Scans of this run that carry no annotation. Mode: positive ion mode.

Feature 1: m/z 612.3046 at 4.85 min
        mass       height
     106.029            8
     124.039          100
     125.040            7
     225.162            7
     253.192           14
     271.207           10
     281.188           30
     282.192            7
     297.183            5
     299.199           25
     300.202            6
     404.224            7
     422.233           17
     423.234            5
     482.285            5
     510.284           11
     511.291            5
     552.296           15

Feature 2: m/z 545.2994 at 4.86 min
        mass       height
      83.049           22
     109.101           51
     161.094           31
     199.111           17
     253.156           13
     267.166           14
     269.189           44
     279.170           27
     295.168           35
     297.181          100
     298.185           19
     313.181           16
     315.190           16
     385.233           14
     397.236           29
     431.197           13
     471.241           15
     545.304           17

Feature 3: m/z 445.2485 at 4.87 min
        mass       height
     123.082           19
     173.095           33
     191.103           24
     201.091           45
     201.120           16
     219.096           15
     241.160           17
     254.137           21
     259.128           17
     269.195           27
     279.162           45
     297.185          100
     298.182           16
     299.194           17
     315.194           80
     316.191           17
     384.271           19
     385.231           17

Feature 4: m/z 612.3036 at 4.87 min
        mass       height
     106.029            8
     124.039          100
     125.043            8
     145.100            4
     157.102            5
     225.166            8
     253.191           14
     271.202            4
     281.188           31
     282.192            8
     299.201           22
     300.203            6
     404.219            6
     422.229           14
     510.286            8
     552.296           13
     553.290            4
     570.296            5

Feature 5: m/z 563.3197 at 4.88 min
        mass       height
     201.094            8
     259.129            6
     265.157            6
     267.171            6
     269.186            6
     277.154            6
     278.170            6
     279.167            8
     285.194            6
     295.168          100
     296.174           12
     297.187           24
     313.178           50
     315.197           24
     316.201            7
     355.195            6
     373.196           11
     445.261           36

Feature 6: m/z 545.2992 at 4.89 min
        mass       height
      97.063           20
     109.101           81
     159.079           19
     161.097           25
     183.114           18
     213.127           23
     241.122           21
     253.155           19
     269.184           22
     270.189           17
     279.172           26
     295.167           77
     297.185          100
     298.187           27
     313.179           53
     315.194           19
     385.231           23
     485.258           19

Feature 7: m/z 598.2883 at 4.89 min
        mass       height
     106.029           17
     124.039          100
     125.040            9
     211.109            7
     225.126            8
     225.164           12
     253.193           29
     254.196            7
     271.203           13
     281.188           74
     282.192           13
     299.198           38
     300.203            9
     404.223           22
     405.222            6
     422.230           21
     423.233            6
     538.282           11

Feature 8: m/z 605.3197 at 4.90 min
        mass       height
      83.051           23
     109.101           38
     161.096           18
     173.127           17
     199.113           18
     209.133           14
     213.126           15
     241.155           15
     251.180           16
     253.155           15
     269.188           35
     279.173           32
     280.176           15
     297.182          100
     298.186           49
     315.194           25
     316.195           20
     385.237           17

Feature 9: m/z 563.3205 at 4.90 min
        mass       height
      97.066            6
     175.108            5
     189.094            5
     201.089            8
     211.109            5
     249.161            5
     259.132            5
     267.165            9
     269.189            8
     277.157           11
     295.167          100
     296.174            8
     297.184           23
     313.177           49
     314.185            8
     315.198           15
     373.202           13
     445.255           26

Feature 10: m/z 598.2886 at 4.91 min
        mass       height
     106.029           17
     124.039          100
     197.133            7
     225.127           10
     225.162           11
     253.194           34
     271.203           14
     281.189           85
     282.192           18
     299.199           45
     300.204           11
     404.220           29
     405.224            8
     422.230           28
     423.235            8
     468.272            8
     496.266            8
     538.279           12

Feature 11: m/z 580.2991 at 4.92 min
        mass       height
      97.065            5
     123.080            6
     189.090            7
     199.073            6
     267.173           25
     277.149           27
     285.182           11
     295.168          100
     296.172           13
     313.178           59
     314.183            8
     355.189            9
     373.200           18
     383.219            7
     443.241           62
     444.244           17
     461.254            7
     503.264            5

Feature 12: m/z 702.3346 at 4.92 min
        mass       height
     105.033           59
     124.038           14
     267.172           28
     277.155           17
     295.167          100
     296.170           20
     313.178           71
     314.185           13
     355.186           12
     365.210           14
     373.204           15
     383.221           27
     417.202           11
     435.214           20
     443.236           23
     565.282           16
     625.302           83
     626.306           30

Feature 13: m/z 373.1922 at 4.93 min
        mass       height
     159.079            4
     161.096            7
     187.115            4
     189.090           18
     199.110            9
     211.112            8
     225.127            6
     227.141            8
     253.123            5
     267.172            9
     271.135            4
     277.155            9
     285.185            6
     295.168           50
     296.170           12
     313.178          100
     314.181           21
     355.187            4

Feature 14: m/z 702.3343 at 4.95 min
        mass       height
     105.033           66
     106.036           11
     267.172           31
     277.156           23
     285.183           15
     295.168          100
     296.170           20
     309.183           11
     313.177           60
     355.188           17
     365.209           16
     373.201           14
     383.219           21
     435.216           21
     443.238           22
     565.279           12
     625.296           70
     626.302           32

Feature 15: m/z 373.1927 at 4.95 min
        mass       height
     147.080            5
     159.078            8
     161.097           14
     163.110            6
     173.098            6
     187.111            6
     189.090           19
     199.111           10
     211.113            5
     227.140           12
     253.120            7
     267.174           18
     277.156           12
     285.183           10
     295.168           74
     296.171           11
     313.177          100
     314.182           27

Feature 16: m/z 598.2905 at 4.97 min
        mass       height
     106.029           15
     124.040          100
     197.132            7
     225.126           10
     225.163           12
     253.194           35
     271.204           15
     281.189           90
     282.192           19
     299.200           47
     300.202           11
     404.221           31
     405.224            9
     422.231           33
     423.235            9
     468.272            9
     496.268           10
     538.278           12

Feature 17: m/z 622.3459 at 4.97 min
        mass       height
      83.050           15
     109.101           38
     124.040           21
     161.095           21
     173.095           12
     199.110           19
     269.189           32
     279.175           25
     281.188           15
     297.183          100
     298.188           21
     315.193           23
     385.236           24
     397.237           15
     545.311           42
     546.316           16
     560.261           20
     620.281           33

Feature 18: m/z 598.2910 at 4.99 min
        mass       height
     106.029           13
     124.039           93
     225.126           11
     225.163           12
     253.194           36
     263.178            7
     271.204           16
     281.190          100
     282.192           20
     299.200           50
     300.202           11
     404.221           35
     405.224           11
     422.232           35
     423.234           11
     468.273           11
     496.268           11
     538.279           14

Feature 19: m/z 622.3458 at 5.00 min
        mass       height
      83.049           20
     109.101           44
     124.039           30
     161.097           19
     199.112           15
     269.189           29
     279.172           21
     281.190           24
     297.182          100
     298.186           17
     299.196           15
     315.194           23
     385.235           22
     397.237           18
     545.311           41
     546.315           15
     560.261           29
     620.280           48

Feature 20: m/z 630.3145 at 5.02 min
        mass       height
     105.033           50
     251.178           13
     269.189           29
     279.173           37
     280.176            9
     297.184          100
     298.186           20
     315.193           36
     357.203           12
     371.221           13
     389.230           11
     419.219           18
     431.241           13
     437.230            9
     449.252           12
     553.279           16
     595.289           32
     596.292           11

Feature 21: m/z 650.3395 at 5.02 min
        mass       height
      83.050           35
     173.095           17
     251.178           25
     269.188           29
     279.173           79
     280.176           14
     297.184          100
     298.186           24
     315.193           14
     339.195           24
     353.210           14
     357.203           38
     413.230           15
     431.242           15
     473.253           16
     573.303           95
     574.305           35
     650.348           19

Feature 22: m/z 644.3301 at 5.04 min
        mass       height
     105.034           33
     109.101           37
     161.096           18
     199.111           15
     213.128           10
     241.157           10
     251.178           10
     269.189           31
     279.173           27
     297.184          100
     298.187           21
     315.193           21
     385.235           26
     419.220           28
     445.257           10
     507.271            9
     567.294           61
     568.298           23

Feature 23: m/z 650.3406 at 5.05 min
        mass       height
      83.050           35
     173.095           15
     251.178           30
     269.188           28
     279.173           82
     280.175           18
     297.183           98
     298.187           23
     315.193           17
     339.194           22
     353.209           14
     357.204           40
     413.230           17
     431.242           14
     473.249           14
     573.305          100
     574.307           36
     650.350           16

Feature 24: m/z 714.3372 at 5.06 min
        mass       height
      83.050           61
      88.076           71
     105.033           72
     239.145           13
     267.174           23
     277.158           20
     295.167           80
     296.169           15
     313.177           44
     355.182           12
     377.208           19
     395.221           15
     417.207           12
     517.260           14
     577.270           19
     637.304          100
     638.300           42
     714.347           47

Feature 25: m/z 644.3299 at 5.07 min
        mass       height
     105.033           29
     109.101           37
     161.096           18
     199.110           13
     213.125            9
     241.158            9
     251.178           11
     269.189           31
     279.173           28
     297.183          100
     298.187           21
     315.193           22
     385.235           24
     419.221           27
     445.257           10
     507.273            9
     567.293           58
     568.298           21

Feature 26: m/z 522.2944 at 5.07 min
        mass       height
     173.095           14
     175.111            8
     191.105            8
     201.090           22
     241.156            9
     259.133            9
     269.189           17
     279.160           19
     297.184           66
     298.186           15
     315.194           54
     316.197           13
     357.238            6
     375.246            6
     385.234           15
     445.257          100
     446.262           35
     447.264            6

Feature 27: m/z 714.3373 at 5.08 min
        mass       height
      83.050           58
      88.076           61
     105.034           77
     267.171           22
     285.184           14
     295.167          100
     296.172           22
     313.180           46
     314.181           14
     355.191           13
     377.209           15
     395.225           20
     417.206           16
     435.215           15
     455.238           16
     477.223           16
     637.298           93
     638.298           41

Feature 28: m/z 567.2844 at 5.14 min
        mass       height
      97.064           11
     109.103            7
     124.038           29
     161.096            9
     177.090            5
     267.172           12
     277.156           11
     281.185            6
     295.167          100
     296.171           34
     297.179           19
     299.197           10
     313.178           67
     314.177           11
     373.199           11
     374.204            8
     422.232           12
     510.276           11

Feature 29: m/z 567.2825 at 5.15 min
        mass       height
      97.065           10
     105.034            5
     109.101            9
     124.038           30
     161.092            5
     253.123            6
     267.172           14
     277.160           19
     281.185            6
     295.167          100
     296.171           33
     297.178           10
     299.193           10
     313.179           51
     314.182           15
     373.196            9
     422.235            9
     510.283           13

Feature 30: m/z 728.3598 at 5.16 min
        mass       height
      88.075            5
     102.091            8
     124.039           29
     157.104            6
     269.185            6
     279.172           40
     281.193            6
     293.185            5
     297.182           16
     339.186            5
     420.217            5
     427.247           11
     462.236            5
     550.285           12
     610.302            7
     670.323          100
     671.326           40
     726.292            5

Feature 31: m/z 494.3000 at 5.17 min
        mass       height
     191.105            6
     201.090            4
     219.095            5
     259.130            5
     269.190           18
     287.198           16
     288.205            5
     297.183           19
     298.188            5
     315.193           55
     316.196           13
     333.201            6
     389.267            9
     417.262          100
     418.266           31

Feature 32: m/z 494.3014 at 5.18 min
        mass       height
     191.106            6
     219.101            6
     259.128            6
     269.187           15
     287.199           14
     297.182           21
     298.186            6
     315.193           59
     316.198           11
     333.204            6
     389.268            7
     417.262          100
     418.265           33

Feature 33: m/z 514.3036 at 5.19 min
        mass       height
     149.096           52
     175.073           10
     225.122            9
     227.105           15
     245.115           10
     249.162           10
     265.156           10
     267.171           37
     271.131           12
     277.154           16
     283.175           10
     285.184           13
     295.168           87
     296.174           15
     313.178          100
     314.183           18
     437.235           10
     461.263           13

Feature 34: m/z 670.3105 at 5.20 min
        mass       height
     124.039           78
     251.178           31
     269.189           22
     279.174          100
     280.176           22
     297.184           61
     298.187           14
     339.194           14
     367.225           11
     402.205           20
     410.230           11
     420.215           25
     427.246           24
     462.226           15
     480.237           16
     550.279           24
     568.288           12
     610.301           15

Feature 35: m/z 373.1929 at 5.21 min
        mass       height
     159.078            7
     161.095           14
     187.109            5
     189.090           14
     211.111            4
     225.124            5
     227.142            8
     253.120            7
     267.172           10
     277.157           11
     285.185            6
     295.168           51
     296.170           12
     313.179          100
     314.181           20
     337.176            5
     355.188            7
     373.197           13

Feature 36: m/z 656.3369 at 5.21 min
        mass       height
     105.033           32
     109.100           21
     124.039           28
     131.049           34
     173.133           14
     241.158           10
     251.178           23
     269.188           31
     279.173           66
     297.183          100
     298.186           18
     315.196           14
     339.194           12
     357.203           12
     371.219           13
     419.217           17
     579.287           16
     581.276           42

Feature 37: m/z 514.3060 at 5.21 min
        mass       height
     107.048           16
     149.096           47
     175.074            9
     225.127           10
     227.101           16
     245.116           11
     255.135           12
     267.171           47
     277.154           17
     283.167           16
     285.186           19
     295.168          100
     296.172           21
     297.183           12
     313.177           94
     314.180           24
     315.192           10
     461.266           17

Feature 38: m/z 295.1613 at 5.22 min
        mass       height
     167.074           21
     183.113           20
     207.115           23
     221.092           27
     221.121           23
     222.097           23
     225.124           21
     234.139           26
     235.113           27
     235.144           19
     249.127           23
     249.163           64
     250.132           22
     251.139           52
     264.145           26
     265.157           49
     267.176           59
     277.155          100

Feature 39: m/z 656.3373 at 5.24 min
        mass       height
     105.033           42
     109.100           21
     124.038           21
     131.049           44
     161.095           13
     173.131           14
     251.178           22
     269.189           33
     279.172           62
     297.183          100
     298.184           17
     315.194           19
     339.193           13
     357.204           18
     371.221           12
     419.221           13
     579.292           21
     581.273           44

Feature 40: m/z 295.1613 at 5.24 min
        mass       height
     145.098           18
     161.096           24
     183.117           24
     207.112           23
     209.096           23
     222.096           19
     223.149           17
     224.117           19
     235.150           23
     248.118           18
     249.119           17
     249.160           33
     251.142           41
     262.130           53
     265.158           64
     267.171           57
     277.156          100
     278.157           34

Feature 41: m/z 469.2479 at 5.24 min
        mass       height
      97.065           21
     267.174           19
     277.157           14
     295.167          100
     296.169           16
     313.181           21
     314.180            5
     427.245            5

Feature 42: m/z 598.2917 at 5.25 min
        mass       height
     106.029           14
     124.040          100
     225.126           10
     225.163           11
     239.143            7
     253.194           32
     271.204           14
     281.190           93
     282.192           18
     299.200           47
     300.202           11
     404.221           34
     405.224            9
     422.232           33
     423.235           10
     468.273           10
     496.269           10
     538.279           13

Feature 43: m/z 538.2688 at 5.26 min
        mass       height
     106.029           24
     121.100            8
     124.038          100
     175.110            7
     225.124           12
     225.165            7
     239.141            7
     253.193           34
     271.205           14
     281.187           81
     282.190           22
     299.198           50
     300.201            7
     404.221           30
     422.226           28
     468.276           11
     496.272            8
     538.270            6

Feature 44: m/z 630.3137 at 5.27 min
        mass       height
     124.039           33
     173.095           14
     173.128           11
     201.090           14
     251.179           21
     253.192           13
     269.188           22
     279.172           47
     281.188           42
     297.182          100
     298.184           20
     299.195           18
     315.193           32
     335.146           29
     371.220           12
     404.220           15
     431.239           67
     432.241           20

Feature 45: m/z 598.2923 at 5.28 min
        mass       height
     106.029           14
     124.040          100
     225.126           10
     225.163           12
     253.194           34
     254.197            7
     271.204           14
     281.190           98
     282.192           18
     299.200           49
     300.203           10
     404.221           35
     405.224           10
     422.231           36
     423.234           10
     468.273           10
     496.267           10
     538.279           13

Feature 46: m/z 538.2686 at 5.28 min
        mass       height
     106.028           20
     124.039           94
     175.148            9
     197.130            9
     199.111            8
     225.126           10
     225.164            9
     253.193           32
     271.201           17
     281.188          100
     282.194           22
     299.198           52
     300.202            8
     404.219           31
     405.222           10
     422.232           28
     423.235            8
     538.276           11

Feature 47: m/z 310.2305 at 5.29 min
        mass       height
     107.050           29
     149.059           36
     181.085          100
     182.089           13
     237.146           19

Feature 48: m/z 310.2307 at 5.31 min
        mass       height
     107.049           29
     149.059           36
     181.085          100
     182.088           11
     237.147           18

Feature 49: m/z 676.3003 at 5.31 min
        mass       height
     106.028           10
     124.039          100
     173.132           14
     189.126           10
     223.148           11
     251.177           20
     269.188           45
     279.173           54
     280.176           14
     297.183           86
     298.187           20
     315.193           10
     343.225           14
     371.220           19
     410.230           18
     420.214           29
     494.251           20
     676.308           32

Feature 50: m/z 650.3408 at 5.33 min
        mass       height
      83.050           28
     173.095           11
     251.178           24
     269.188           21
     279.173           66
     280.176           13
     297.184           81
     298.186           16
     315.193           12
     339.194           19
     353.210           13
     357.204           34
     413.230           14
     431.241           15
     473.250           14
     573.304          100
     574.307           41
     650.349           19

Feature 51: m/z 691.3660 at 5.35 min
        mass       height
     106.028           55
     124.039          100
     125.043           26
     146.021           45
     173.096           15
     173.135           18
     251.174           24
     279.173           71
     280.174           28
     297.182           83
     315.194           15
     420.215           28
     462.231           17
     480.243           17
     509.264           16
     569.266           16
     632.280           57
     633.284           15

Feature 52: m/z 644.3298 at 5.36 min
        mass       height
     105.033           39
     109.101           33
     161.094           19
     173.094            9
     199.109           14
     213.124            8
     227.142            7
     241.157            8
     251.177            9
     269.188           25
     279.171           22
     297.182          100
     298.185           20
     315.194           22
     385.234           23
     419.219           27
     567.293           41
     568.300           18

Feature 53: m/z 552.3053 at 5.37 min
        mass       height
     187.111            5
     197.129            6
     225.128            7
     225.162            8
     253.192           22
     263.176            5
     271.203            9
     281.188          100
     282.192           21
     299.199           66
     300.204           12
     313.212            6
     341.210           20
     355.227           13
     359.221           11
     415.246           10
     475.266           22
     476.271            7

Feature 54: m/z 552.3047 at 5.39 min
        mass       height
     121.101            6
     145.101            8
     225.128           11
     225.168            5
     253.194           31
     271.204           13
     281.188          100
     282.193           26
     299.199           64
     300.202           16
     313.216            7
     317.214            6
     341.210           19
     355.224           10
     359.221           10
     415.244            8
     475.268           19
     476.265            5

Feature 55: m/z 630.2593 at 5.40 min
        mass       height
     106.028           12
     124.039          100
     125.041            7
     197.133            8
     225.164            8
     239.139            8
     253.194           36
     271.202           15
     281.188           86
     282.191           17
     297.180            8
     299.198           54
     300.203            9
     404.222           21
     422.232           22
     423.233            8
     528.235            9
     570.248            8

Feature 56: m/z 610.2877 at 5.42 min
        mass       height
     106.029           30
     124.038          100
     209.132           16
     251.177           18
     269.186           26
     279.174           70
     295.176           10
     297.185           59
     298.185           12
     313.185           10
     315.193           13
     357.213           10
     402.205           20
     420.219           25
     438.223           14
     462.226           20
     480.230           30
     540.282           14

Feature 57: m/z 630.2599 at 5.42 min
        mass       height
     106.029           14
     124.039          100
     125.041            8
     197.133            9
     211.112            8
     225.126           11
     225.160            9
     253.193           32
     263.178            9
     271.204           14
     281.189           90
     282.191           17
     297.183            9
     299.199           48
     300.204           12
     404.221           25
     422.230           20
     570.259           10

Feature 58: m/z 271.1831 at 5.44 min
        mass       height
      81.041            5
      99.043          100
     141.052            6

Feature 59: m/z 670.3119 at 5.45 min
        mass       height
     106.029           12
     124.039           85
     223.147           12
     251.179           33
     269.189           23
     279.174          100
     280.176           23
     297.184           61
     298.186           14
     339.194           11
     402.204           18
     420.215           22
     427.246           20
     462.226           14
     480.237           14
     550.278           17
     568.290           11
     610.300           11

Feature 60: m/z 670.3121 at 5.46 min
        mass       height
     106.029           11
     124.039           77
     251.178           31
     269.189           21
     279.174          100
     280.177           21
     297.184           60
     298.187           12
     339.193           14
     402.205           21
     410.231           12
     420.216           22
     427.247           24
     462.226           17
     480.236           16
     550.280           23
     568.289           14
     610.301           15

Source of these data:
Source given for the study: eudicotyledons
Mass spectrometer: Maxis II q-TOF
Preparation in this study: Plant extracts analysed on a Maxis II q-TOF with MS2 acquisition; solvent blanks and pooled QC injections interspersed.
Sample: material: stem
Data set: Various plant parts
